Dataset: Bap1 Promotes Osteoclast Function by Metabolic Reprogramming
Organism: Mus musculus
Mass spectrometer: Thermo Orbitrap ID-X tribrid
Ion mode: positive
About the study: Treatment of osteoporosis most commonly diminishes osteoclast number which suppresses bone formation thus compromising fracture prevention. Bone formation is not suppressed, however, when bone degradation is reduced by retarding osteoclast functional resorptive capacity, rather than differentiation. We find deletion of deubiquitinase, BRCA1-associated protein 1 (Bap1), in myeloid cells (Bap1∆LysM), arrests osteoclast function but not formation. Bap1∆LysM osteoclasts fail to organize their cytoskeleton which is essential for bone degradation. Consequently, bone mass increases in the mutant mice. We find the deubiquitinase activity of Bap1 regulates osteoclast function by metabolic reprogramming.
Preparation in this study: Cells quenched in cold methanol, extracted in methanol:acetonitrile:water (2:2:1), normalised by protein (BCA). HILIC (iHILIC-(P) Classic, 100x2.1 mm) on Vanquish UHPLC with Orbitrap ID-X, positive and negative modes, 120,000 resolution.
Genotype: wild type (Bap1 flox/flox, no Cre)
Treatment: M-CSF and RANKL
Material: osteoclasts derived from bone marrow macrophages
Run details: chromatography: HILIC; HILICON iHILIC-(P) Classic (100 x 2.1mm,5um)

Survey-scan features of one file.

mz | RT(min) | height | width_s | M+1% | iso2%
334.143 | 1.41 | 1.8e5 | 8 | - | -
365.182 | 1.41 | 1.4e5 | 7 | - | -
487.288 | 1.41 | 1.3e5 | 15 | - | -
470.261 | 1.41 | 1.1e5 | 15 | - | -
511.288 | 1.41 | 1.1e5 | 12 | - | -
312.192 | 1.41 | 1.0e5 | 8 | - | -
374.229 | 1.41 | 9.4e4 | 12 | - | -
395.193 | 1.41 | 8.2e4 | 18 | - | -
474.256 | 1.44 | 1.9e5 | 7 | - | -
343.198 | 1.44 | 1.9e5 | 17 | - | -
310.140 | 1.44 | 1.3e5 | 10 | - | -
116.071 | 1.44 | 1.2e5 | 12 | - | -
559.309 | 1.44 | 8.9e4 | 13 | - | -
545.293 | 1.44 | 8.8e4 | 13 | - | -
104.037 | 1.44 | 8.6e4 | 30 | - | -
227.176 | 1.44 | 7.7e4 | 8 | - | -
377.203 | 1.47 | 1.6e5 | 7 | - | -
173.092 | 1.47 | 1.5e5 | 10 | - | -
541.298 | 1.47 | 1.3e5 | 5 | - | -
515.282 | 1.47 | 1.3e5 | 7 | - | -
421.209 | 1.47 | 1.3e5 | 5 | - | -
501.267 | 1.47 | 9.3e4 | 5 | - | -
489.267 | 1.47 | 7.8e4 | 10 | - | -
203.103 | 1.47 | 6.8e4 | 20 | - | -
306.166 | 1.50 | 2.0e5 | 5 | - | -
300.290 | 1.50 | 1.4e5 | 12 | - | -
400.219 | 1.50 | 1.3e5 | 5 | - | -
150.055 | 1.50 | 9.9e4 | 12 | - | -
90.055 | 1.52 | 1.8e5 | 14 | - | -
247.167 | 1.52 | 1.1e5 | 9 | - | -
794.570 | 1.55 | 5.3e4 | 7 | - | -
796.584 | 1.55 | 3.3e4 | 12 | - | -
792.554 | 1.55 | 3.0e4 | 21 | - | -
419.229 | 1.58 | 5.9e4 | 9 | - | -
118.065 | 1.58 | 4.2e4 | 15 | - | -
526.293 | 1.58 | 3.4e4 | 9 | - | -
262.238 | 1.61 | 6.5e4 | 12 | - | -
102.055 | 1.61 | 4.4e4 | 17 | - | -
776.558 | 1.61 | 3.1e4 | 15 | - | -
228.196 | 1.61 | 3.0e4 | 50 | - | -
118.086 | 1.61 | 2.9e4 | 35 | - | -
115.075 | 1.61 | 2.7e4 | 33 | - | -
133.063 | 1.61 | 2.3e4 | 9 | - | -
426.358 | 1.61 | 2.3e4 | 9 | - | -
273.164 | 1.61 | 2.1e4 | 19 | - | -
94.065 | 1.64 | 8.8e4 | 14 | - | -
177.087 | 1.67 | 3.6e4 | 12 | - | -
553.262 | 1.67 | 2.7e4 | 15 | - | -
178.053 | 1.67 | 2.5e4 | 12 | - | -
143.082 | 1.67 | 2.4e4 | 10 | - | -
470.261 | 1.67 | 1.7e4 | 21 | - | -
144.066 | 1.70 | 1.5e5 | 15 | - | -
136.062 | 1.70 | 1.4e5 | 22 | - | -
171.076 | 1.70 | 7.4e4 | 17 | - | -
148.097 | 1.70 | 6.6e4 | 12 | - | -
556.309 | 1.70 | 4.1e4 | 19 | - | -
124.076 | 1.70 | 3.6e4 | 47 | - | -
409.199 | 1.70 | 3.5e4 | 21 | - | -
84.044 | 1.70 | 3.3e4 | 28 | - | -
131.090 | 1.70 | 2.3e4 | 9 | - | -
345.144 | 1.70 | 2.0e4 | 10 | - | -
283.129 | 1.72 | 1.7e5 | 19 | 12 | -
147.076 | 1.72 | 9.8e4 | 21 | - | -
237.090 | 1.72 | 3.2e4 | 16 | - | -
180.033 | 1.72 | 2.5e4 | 14 | - | -
146.081 | 1.72 | 2.4e4 | 22 | - | -
899.445 | 1.72 | 2.3e4 | 16 | - | -
560.304 | 1.72 | 1.6e4 | 14 | - | -
162.076 | 1.75 | 1.5e5 | 9 | - | -
167.093 | 1.75 | 7.7e4 | 12 | - | -
429.175 | 1.75 | 5.0e4 | 12 | - | -
190.107 | 1.75 | 3.6e4 | 50 | - | -
476.280 | 1.75 | 3.3e4 | 14 | - | -
331.140 | 1.75 | 2.7e4 | 12 | - | -
111.080 | 1.75 | 2.2e4 | 43 | - | -
286.310 | 1.78 | 1.2e5 | 12 | 16 | -
400.219 | 1.78 | 1.2e5 | 17 | 20 | -
72.081 | 1.78 | 9.6e4 | 16 | - | -
170.092 | 1.78 | 8.7e4 | 14 | - | -
305.124 | 1.78 | 8.1e4 | 16 | - | -
388.227 | 1.78 | 7.3e4 | 14 | - | -
235.119 | 1.78 | 6.7e4 | 15 | - | -
86.060 | 1.78 | 4.4e4 | 28 | - | -
251.150 | 1.78 | 2.8e4 | 15 | - | -
537.303 | 1.78 | 2.5e4 | 12 | - | -
262.086 | 1.78 | 2.4e4 | 16 | - | -
461.214 | 1.78 | 2.1e4 | 19 | - | -
218.211 | 1.81 | 2.0e5 | 14 | 14 | -
440.250 | 1.81 | 1.9e5 | 17 | 21 | -
830.404 | 1.81 | 1.6e5 | 14 | 47 | -
329.182 | 1.81 | 1.5e5 | 15 | 17 | -
397.219 | 1.81 | 1.4e5 | 22 | - | -
437.203 | 1.81 | 1.1e5 | 16 | 23 | -
187.108 | 1.81 | 8.7e4 | 42 | - | -
351.166 | 1.81 | 4.3e4 | 17 | - | -
389.203 | 1.81 | 3.4e4 | 28 | - | -
381.177 | 1.81 | 3.2e4 | 14 | - | -
639.367 | 1.81 | 3.0e4 | 14 | 68 | -
427.218 | 1.81 | 2.8e4 | 14 | - | -
803.451 | 1.81 | 2.7e4 | 14 | - | -
